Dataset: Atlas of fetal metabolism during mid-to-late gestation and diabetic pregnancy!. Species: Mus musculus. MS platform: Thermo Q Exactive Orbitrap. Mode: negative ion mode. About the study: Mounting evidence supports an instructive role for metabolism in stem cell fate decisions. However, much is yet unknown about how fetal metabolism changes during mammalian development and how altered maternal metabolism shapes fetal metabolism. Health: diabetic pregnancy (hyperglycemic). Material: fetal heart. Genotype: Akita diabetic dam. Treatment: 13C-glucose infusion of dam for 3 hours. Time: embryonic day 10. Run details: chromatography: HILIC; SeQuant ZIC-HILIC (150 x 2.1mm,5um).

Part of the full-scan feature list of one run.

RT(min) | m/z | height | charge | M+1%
8.57 | 294.9937 | 6.8e4 | - | -
8.57 | 203.0669 | 6.8e4 | - | -
8.57 | 152.9797 | 6.6e4 | - | -
8.57 | 260.0238 | 6.0e4 | - | -
8.57 | 314.9584 | 5.1e4 | - | -
8.57 | 389.9856 | 4.9e4 | - | -
8.57 | 213.0014 | 4.2e4 | - | -
8.57 | 207.0508 | 4.1e4 | - | -
8.57 | 365.0494 | 3.8e4 | - | -
8.57 | 293.0128 | 3.2e4 | - | -
8.57 | 468.9591 | 3.1e4 | - | -
8.57 | 366.0431 | 2.9e4 | - | -
8.57 | 391.0328 | 2.5e4 | - | -
8.57 | 450.9484 | 2.4e4 | - | -
8.57 | 312.0080 | 2.2e4 | - | -
8.57 | 187.0142 | 1.9e4 | - | -
8.57 | 371.0470 | 1.8e4 | - | -
8.57 | 79.9558 | 1.7e4 | - | -
8.63 | 122.0237 | 1.7e5 | - | -
8.63 | 182.9372 | 1.3e5 | - | -
8.63 | 427.0537 | 1.3e5 | - | -
8.63 | 409.0433 | 1.1e5 | - | -
8.63 | 313.0044 | 1.0e5 | - | -
8.63 | 515.0557 | 6.5e4 | - | -
8.63 | 533.0662 | 4.8e4 | - | -
8.63 | 424.0377 | 4.6e4 | - | -
8.63 | 191.0265 | 4.5e4 | - | -
8.63 | 337.0559 | 4.2e4 | - | -
8.63 | 184.9520 | 3.3e4 | - | -
8.63 | 426.0570 | 3.3e4 | - | -
8.63 | 408.0468 | 3.2e4 | - | -
8.68 | 611.0912 | 2.2e5 | - | -
8.68 | 632.1004 | 1.8e5 | - | -
8.68 | 443.0467 | 1.7e5 | - | -
8.68 | 120.9798 | 1.6e5 | - | -
8.68 | 178.0343 | 1.4e5 | - | -
8.68 | 817.1112 | 1.4e5 | 1 | 44
8.68 | 112.0393 | 1.1e5 | - | -
8.68 | 182.9554 | 1.0e5 | - | -
8.68 | 303.5370 | 1.0e5 | 2 | 64
8.68 | 288.0062 | 8.4e4 | - | -
8.68 | 190.0177 | 7.9e4 | - | -
8.68 | 130.0613 | 7.8e4 | - | -
8.68 | 421.1168 | 6.5e4 | - | -
8.68 | 176.0277 | 6.4e4 | - | -
8.68 | 839.0929 | 6.2e4 | - | -
8.68 | 305.5439 | 6.2e4 | - | -
8.68 | 393.0949 | 5.6e4 | - | -
8.68 | 534.0650 | 5.3e4 | - | -
8.68 | 637.0585 | 5.1e4 | - | -
8.68 | 326.0388 | 4.6e4 | - | -
8.68 | 231.9983 | 4.6e4 | - | -
8.68 | 265.9865 | 4.3e4 | - | -
8.68 | 177.0312 | 4.1e4 | - | -
8.68 | 105.0182 | 3.8e4 | - | -
8.68 | 190.9484 | 3.5e4 | - | -
8.68 | 147.0340 | 3.3e4 | - | -
8.68 | 442.0482 | 3.2e4 | - | -
8.68 | 209.0620 | 2.7e4 | - | -
8.68 | 314.0031 | 1.9e4 | - | -
8.73 | 163.0241 | 2.6e5 | - | -
8.73 | 364.0282 | 2.5e5 | - | -
8.73 | 613.1401 | 2.1e5 | 1 | 36
8.73 | 172.0001 | 2.1e5 | - | -
8.73 | 382.0385 | 1.8e5 | - | -
8.73 | 258.0387 | 1.6e5 | - | -
8.73 | 628.0571 | 1.1e5 | 1 | 31
8.73 | 73.0283 | 9.2e4 | - | -
8.73 | 381.0342 | 7.0e4 | - | -
8.73 | 229.0830 | 5.7e4 | - | -
8.73 | 171.0406 | 5.6e4 | - | -
8.73 | 272.0035 | 5.4e4 | - | -
8.73 | 616.1501 | 4.9e4 | - | -
8.73 | 397.0389 | 4.7e4 | - | -
8.73 | 247.9846 | 4.0e4 | - | -
8.73 | 217.0353 | 3.7e4 | - | -
8.73 | 378.1092 | 3.1e4 | - | -
8.73 | 146.9813 | 3.0e4 | - | -
8.73 | 517.1125 | 2.8e4 | - | -
8.73 | 385.0628 | 2.5e4 | - | -
8.73 | 182.9405 | 2.4e4 | - | -
8.73 | 253.9926 | 2.3e4 | - | -
8.73 | 86.0236 | 1.9e4 | - | -
8.73 | 115.0495 | 1.9e4 | - | -
8.73 | 141.0184 | 1.7e4 | - | -
8.79 | 243.0276 | 3.1e5 | - | -
8.79 | 149.0358 | 1.0e5 | 1 | 18
8.79 | 260.9937 | 9.7e4 | - | -
8.79 | 246.9682 | 7.3e4 | - | -
8.79 | 253.0504 | 5.8e4 | - | -
8.79 | 273.0385 | 4.7e4 | - | -
8.79 | 448.1136 | 4.4e4 | - | -
8.79 | 94.9919 | 4.2e4 | - | -
8.79 | 324.9457 | 4.0e4 | - | -
8.79 | 129.9922 | 3.4e4 | - | -
8.79 | 189.0510 | 2.8e4 | - | -
8.79 | 232.0256 | 2.6e4 | - | -
8.79 | 251.0039 | 2.4e4 | - | -
8.79 | 248.0413 | 2.4e4 | - | -
8.79 | 206.0464 | 2.3e4 | - | -
8.84 | 351.0479 | 2.3e5 | - | -
8.84 | 373.0296 | 1.3e5 | - | -
8.84 | 184.9674 | 5.5e4 | - | -
8.84 | 112.0506 | 5.2e4 | - | -
8.84 | 182.9307 | 4.9e4 | - | -
8.84 | 195.0294 | 4.2e4 | - | -
8.84 | 122.9665 | 3.7e4 | - | -
8.84 | 140.0040 | 3.4e4 | - | -
8.84 | 156.9424 | 2.7e4 | - | -
8.84 | 300.0197 | 2.3e4 | - | -
8.84 | 117.0398 | 1.6e4 | - | -
8.90 | 161.9930 | 2.5e5 | - | -
8.90 | 398.1307 | 2.2e5 | 1 | 14
8.90 | 177.0399 | 1.7e5 | - | -
8.90 | 120.0193 | 1.4e5 | - | -
8.90 | 351.0999 | 1.2e5 | - | -
8.90 | 172.9573 | 1.1e5 | - | -
8.90 | 123.0190 | 9.5e4 | - | -
8.90 | 180.0039 | 7.3e4 | - | -
8.90 | 223.9940 | 7.3e4 | - | -
8.90 | 233.0779 | 7.2e4 | - | -
8.90 | 157.0135 | 6.9e4 | - | -
8.90 | 195.9690 | 5.7e4 | - | -
8.90 | 179.9911 | 4.6e4 | - | -
8.90 | 323.0780 | 3.6e4 | - | -
8.90 | 294.0833 | 3.2e4 | - | -
8.90 | 204.0513 | 1.9e4 | - | -
8.90 | 144.9665 | 1.5e4 | - | -
8.95 | 193.0349 | 3.5e5 | - | -
8.95 | 347.0401 | 2.5e5 | 1 | 22
8.95 | 102.0267 | 2.2e5 | - | -
8.95 | 217.9888 | 1.9e5 | - | -
8.95 | 167.0091 | 1.8e5 | - | -
8.95 | 160.0243 | 1.3e5 | - | -
8.95 | 148.0234 | 1.2e5 | - | -
8.95 | 239.0345 | 1.2e5 | - | -
8.95 | 340.9976 | 1.0e5 | - | -
8.95 | 103.0301 | 9.1e4 | - | -
8.95 | 219.9779 | 8.9e4 | - | -
8.95 | 208.0247 | 8.7e4 | - | -
8.95 | 260.0891 | 7.7e4 | - | -
8.95 | 172.0245 | 5.6e4 | - | -
8.95 | 266.0884 | 5.4e4 | - | -
8.95 | 350.0499 | 4.8e4 | - | -
8.95 | 167.9966 | 4.5e4 | - | -
8.95 | 141.0081 | 3.7e4 | - | -
8.95 | 196.0245 | 3.0e4 | - | -
8.95 | 503.1622 | 2.3e4 | - | -
8.95 | 151.0393 | 1.6e4 | - | -
9.00 | 229.0117 | 3.6e5 | 1 | 11
9.00 | 259.9709 | 2.5e5 | - | -
9.00 | 357.9478 | 1.8e5 | - | -
9.00 | 622.0696 | 9.3e4 | - | -
9.00 | 496.1077 | 7.2e4 | - | -
9.00 | 140.0052 | 6.3e4 | - | -
9.00 | 179.9969 | 5.5e4 | - | -
9.00 | 445.0171 | 4.9e4 | - | -
9.00 | 317.0380 | 4.7e4 | - | -
9.00 | 274.1413 | 4.6e4 | - | -
9.00 | 139.9664 | 4.0e4 | - | -
9.00 | 139.9882 | 3.3e4 | - | -
9.00 | 179.0093 | 3.2e4 | - | -
9.00 | 140.0155 | 2.6e4 | - | -
9.00 | 232.0218 | 2.6e4 | - | -
9.05 | 433.9427 | 3.3e5 | - | -
9.05 | 335.9659 | 2.9e5 | - | -
9.05 | 326.9889 | 2.6e5 | - | -
9.05 | 333.0595 | 2.4e5 | - | -
9.05 | 396.0008 | 1.9e5 | - | -
9.05 | 277.0331 | 1.1e5 | - | -
9.05 | 555.8651 | 1.0e5 | - | -
9.05 | 651.8792 | 8.8e4 | - | -
9.05 | 209.0200 | 7.8e4 | - | -
9.05 | 414.0114 | 6.9e4 | - | -
9.05 | 138.9905 | 3.4e4 | - | -
9.11 | 194.9158 | 3.1e5 | - | -
9.11 | 629.8965 | 2.6e5 | - | -
9.11 | 194.9963 | 2.5e5 | - | -
9.11 | 182.0090 | 2.3e5 | - | -
9.11 | 138.0187 | 1.7e5 | - | -
9.11 | 96.9744 | 1.5e5 | - | -
9.11 | 727.8740 | 1.5e5 | - | -
9.11 | 292.8674 | 1.4e5 | - | -
9.11 | 196.8943 | 1.1e5 | - | -
9.11 | 194.9652 | 8.6e4 | - | -
9.11 | 176.9092 | 7.4e4 | - | -
9.11 | 409.1459 | 4.8e4 | - | -
9.11 | 847.8314 | 4.0e4 | - | -
9.11 | 264.9870 | 3.8e4 | - | -
9.11 | 213.0149 | 3.7e4 | - | -
9.11 | 302.0648 | 3.6e4 | - | -
9.11 | 139.0061 | 3.4e4 | - | -
9.11 | 93.0335 | 3.3e4 | - | -
9.11 | 102.0631 | 3.3e4 | - | -
9.11 | 395.1300 | 2.2e4 | - | -
9.17 | 322.0448 | 2.0e5 | - | -
9.17 | 398.8863 | 1.7e5 | - | -
9.17 | 167.0013 | 1.4e5 | - | -
9.17 | 178.9396 | 1.3e5 | - | -
9.17 | 273.0022 | 5.7e4 | - | -
9.17 | 78.9651 | 5.3e4 | - | -
9.17 | 495.8670 | 4.8e4 | - | -
9.17 | 420.0216 | 4.7e4 | - | -
9.17 | 695.2023 | 4.5e4 | - | -
9.17 | 96.0080 | 3.8e4 | - | -
9.17 | 137.9396 | 3.7e4 | - | -
9.17 | 184.8935 | 2.5e4 | - | -
9.17 | 170.0817 | 1.5e4 | - | -
9.22 | 96.9585 | 3.5e5 | - | -
9.22 | 194.9385 | 3.3e5 | - | -
9.22 | 608.8376 | 2.3e5 | - | -
9.22 | 494.0003 | 2.0e5 | - | -
9.22 | 140.9165 | 2.0e5 | - | -
9.22 | 496.8633 | 1.9e5 | - | -
9.22 | 292.9066 | 1.8e5 | - | -
9.22 | 684.8316 | 1.7e5 | - | -
9.22 | 96.9759 | 1.7e5 | - | -
9.22 | 96.9436 | 1.5e5 | - | -
9.22 | 96.9622 | 1.4e5 | - | -
9.22 | 220.8836 | 1.4e5 | - | -
9.22 | 182.9552 | 1.3e5 | - | -
9.22 | 706.8139 | 1.3e5 | - | -
9.22 | 292.9100 | 1.2e5 | - | -
9.22 | 194.9580 | 1.2e5 | - | -
9.22 | 298.0462 | 1.1e5 | - | -
9.22 | 689.9544 | 1.0e5 | - | -
9.22 | 318.8608 | 1.0e5 | - | -
9.22 | 300.8505 | 9.0e4 | - | -
9.22 | 194.9283 | 8.9e4 | - | -
9.22 | 96.9634 | 8.9e4 | - | -
9.22 | 135.9441 | 8.8e4 | - | -
9.22 | 122.9058 | 8.6e4 | - | -
9.22 | 782.8092 | 8.6e4 | - | -
9.22 | 787.9317 | 8.5e4 | - | -
9.22 | 238.8943 | 7.3e4 | - | -
9.22 | 806.7541 | 6.8e4 | - | -
9.22 | 804.7889 | 6.6e4 | - | -
9.22 | 336.0719 | 6.2e4 | - | -
9.22 | 292.9458 | 6.1e4 | - | -
9.22 | 791.3223 | 5.9e4 | - | -
9.22 | 73.2310 | 5.6e4 | - | -
9.22 | 398.8269 | 5.5e4 | - | -
9.22 | 292.9018 | 5.3e4 | - | -
9.22 | 708.7776 | 5.0e4 | - | -
9.22 | 194.9607 | 5.0e4 | - | -
9.22 | 176.9416 | 4.8e4 | - | -
9.22 | 397.8900 | 4.8e4 | - | -
9.22 | 904.7310 | 3.8e4 | - | -
9.22 | 298.8576 | 3.6e4 | - | -
9.22 | 78.9502 | 3.5e4 | - | -
9.22 | 171.1022 | 3.3e4 | - | -
9.22 | 732.7229 | 3.2e4 | - | -
9.22 | 423.1616 | 3.0e4 | - | -
9.22 | 166.0655 | 2.4e4 | - | -
9.22 | 292.9507 | 2.3e4 | - | -
9.22 | 202.8728 | 2.2e4 | - | -
9.22 | 185.0813 | 1.7e4 | - | -
9.22 | 142.0864 | 1.4e4 | - | -
9.28 | 96.9934 | 2.5e5 | - | -
9.28 | 182.9962 | 1.8e5 | - | -
9.28 | 96.9424 | 1.8e5 | - | -
9.28 | 591.9771 | 1.8e5 | - | -
9.28 | 432.8566 | 1.8e5 | - | -
9.28 | 195.0171 | 1.3e5 | - | -
9.28 | 194.8719 | 9.4e4 | - | -
9.28 | 624.8013 | 8.9e4 | - | -
9.28 | 194.9094 | 7.3e4 | - | -
9.28 | 364.0664 | 5.8e4 | - | -
9.28 | 293.0554 | 5.7e4 | - | -
9.28 | 396.0227 | 5.7e4 | - | -
9.28 | 652.7563 | 5.1e4 | - | -
9.28 | 902.7664 | 4.9e4 | - | -
9.28 | 387.1179 | 4.6e4 | - | -
9.28 | 526.8329 | 4.6e4 | - | -
9.28 | 194.9235 | 4.5e4 | - | -
9.28 | 722.7807 | 4.0e4 | - | -
9.28 | 711.9357 | 3.5e4 | - | -
9.28 | 512.8628 | 3.4e4 | - | -
9.28 | 220.1467 | 3.3e4 | - | -
9.28 | 538.8198 | 2.8e4 | - | -
9.28 | 615.9224 | 2.5e4 | - | -
9.28 | 926.7122 | 2.0e4 | - | -
9.28 | 78.9654 | 1.9e4 | - | -
9.28 | 826.7677 | 1.9e4 | - | -
9.34 | 238.9770 | 1.0e5 | - | -
9.34 | 360.0097 | 9.5e4 | - | -
9.34 | 71.0126 | 8.6e4 | - | -
9.34 | 250.0029 | 7.4e4 | - | -
9.34 | 296.0084 | 7.1e4 | - | -
9.34 | 428.8573 | 6.7e4 | - | -
9.34 | 601.9884 | 6.7e4 | - | -
9.34 | 96.9818 | 6.6e4 | - | -
9.34 | 236.9920 | 6.0e4 | - | -
9.34 | 229.0716 | 5.0e4 | - | -
9.34 | 828.7357 | 5.0e4 | - | -
9.34 | 552.9535 | 3.2e4 | - | -
9.34 | 347.9800 | 3.0e4 | - | -
9.34 | 114.9570 | 2.8e4 | - | -
9.34 | 316.8688 | 2.3e4 | - | -
9.39 | 262.0328 | 1.7e5 | - | -
9.39 | 96.9720 | 1.6e5 | - | -
9.39 | 172.0001 | 1.4e5 | - | -
9.39 | 265.0429 | 1.4e5 | - | -
9.39 | 96.9598 | 1.3e5 | - | -
9.39 | 364.9447 | 1.2e5 | - | -
9.39 | 632.7820 | 1.2e5 | - | -
9.39 | 454.9764 | 1.2e5 | 1 | 31
9.39 | 269.9781 | 1.2e5 | - | -
9.39 | 131.0340 | 9.6e4 | - | -
9.39 | 133.0174 | 7.8e4 | - | -
9.39 | 162.9571 | 7.1e4 | - | -
9.39 | 133.0200 | 4.3e4 | - | -
9.39 | 526.8246 | 4.1e4 | - | -
9.39 | 414.8864 | 4.1e4 | - | -
9.39 | 203.0670 | 3.7e4 | - | -
9.39 | 367.9546 | 3.4e4 | - | -
9.39 | 460.9968 | 3.2e4 | - | -
9.39 | 457.9867 | 3.2e4 | - | -
9.39 | 133.0225 | 2.4e4 | - | -
9.39 | 129.9993 | 2.1e4 | - | -
9.45 | 96.9791 | 2.2e5 | - | -
9.45 | 190.9511 | 2.0e5 | - | -
9.45 | 288.9288 | 1.0e5 | - | -
9.45 | 133.0299 | 1.0e5 | - | -
9.45 | 363.0200 | 8.9e4 | - | -
9.45 | 630.8194 | 8.1e4 | - | -
9.45 | 504.0117 | 8.0e4 | - | -
9.45 | 292.0434 | 7.5e4 | - | -
9.45 | 262.9965 | 6.5e4 | - | -
9.45 | 458.8532 | 5.1e4 | - | -
9.45 | 390.0202 | 4.7e4 | - | -
9.45 | 293.0468 | 4.6e4 | - | -
9.45 | 730.7584 | 4.4e4 | - | -
9.45 | 118.0133 | 3.9e4 | - | -
9.45 | 728.7957 | 3.7e4 | - | -
9.45 | 374.9477 | 3.2e4 | - | -
9.45 | 132.9735 | 3.2e4 | - | -
9.45 | 572.7893 | 3.0e4 | - | -
9.45 | 436.8280 | 2.8e4 | - | -
9.45 | 276.9707 | 1.6e4 | - | -
9.51 | 289.0334 | 3.6e5 | 1 | 26
9.51 | 387.0103 | 1.8e5 | 1 | 31
9.51 | 406.0927 | 1.5e5 | 1 | 30
9.51 | 352.8904 | 1.4e5 | - | -
9.51 | 198.0040 | 1.3e5 | - | -
9.51 | 534.8047 | 1.2e5 | - | -
9.51 | 96.9942 | 1.2e5 | - | -
9.51 | 182.9555 | 1.1e5 | - | -
9.51 | 402.9686 | 1.0e5 | - | -
9.51 | 412.8701 | 8.0e4 | - | -
9.51 | 484.9869 | 5.4e4 | - | -
9.51 | 474.8128 | 4.8e4 | - | -
9.51 | 410.9548 | 3.8e4 | - | -
9.51 | 126.0187 | 3.4e4 | - | -
9.51 | 202.5423 | 2.6e4 | - | -
9.51 | 646.7865 | 2.6e4 | - | -
9.51 | 224.0199 | 2.2e4 | - | -
9.51 | 93.0166 | 1.7e4 | - | -
9.51 | 155.1070 | 1.2e4 | - | -
9.56 | 189.0511 | 2.0e5 | - | -
9.56 | 236.9026 | 1.3e5 | - | -
9.56 | 434.8644 | 8.4e4 | - | -
9.56 | 532.8431 | 8.1e4 | - | -
9.56 | 377.0130 | 6.3e4 | - | -
9.56 | 312.9778 | 5.8e4 | - | -
9.56 | 411.9958 | 5.6e4 | - | -
9.56 | 330.8708 | 5.2e4 | - | -
9.56 | 454.9319 | 4.2e4 | - | -
9.56 | 378.8871 | 3.9e4 | - | -
9.56 | 524.8911 | 3.7e4 | - | -
9.56 | 146.0086 | 3.6e4 | - | -
9.56 | 535.0369 | 3.1e4 | - | -
9.56 | 160.0243 | 2.8e4 | - | -
9.56 | 409.1029 | 2.7e4 | - | -
9.56 | 256.9100 | 2.6e4 | - | -
9.56 | 518.8196 | 2.2e4 | - | -
9.56 | 207.0230 | 2.0e4 | - | -
9.56 | 574.7973 | 1.9e4 | - | -
9.56 | 525.9937 | 1.9e4 | - | -
9.56 | 99.0069 | 1.7e4 | - | -
9.62 | 258.9781 | 2.1e5 | - | -
9.62 | 356.9551 | 1.7e5 | - | -
9.62 | 570.0646 | 1.6e5 | - | -
9.62 | 415.0369 | 1.3e5 | 1 | 16
9.62 | 466.9999 | 1.2e5 | - | -
9.62 | 423.0228 | 1.1e5 | - | -
9.62 | 198.9174 | 1.0e5 | - | -
9.62 | 361.0085 | 1.0e5 | - | -
9.62 | 426.9142 | 1.0e5 | - | -
9.62 | 282.0206 | 9.3e4 | 2 | 50
9.62 | 454.8388 | 9.2e4 | - | -
9.62 | 289.1157 | 9.1e4 | - | -
9.62 | 128.9843 | 7.6e4 | - | -
9.62 | 394.8464 | 6.9e4 | - | -
9.62 | 374.0764 | 5.7e4 | 1 | 39
9.62 | 406.0346 | 5.6e4 | - | -
9.62 | 330.8794 | 4.9e4 | - | -
9.62 | 232.8934 | 4.8e4 | - | -
9.62 | 663.0253 | 4.6e4 | - | -
9.62 | 283.0238 | 3.4e4 | 2 | 59
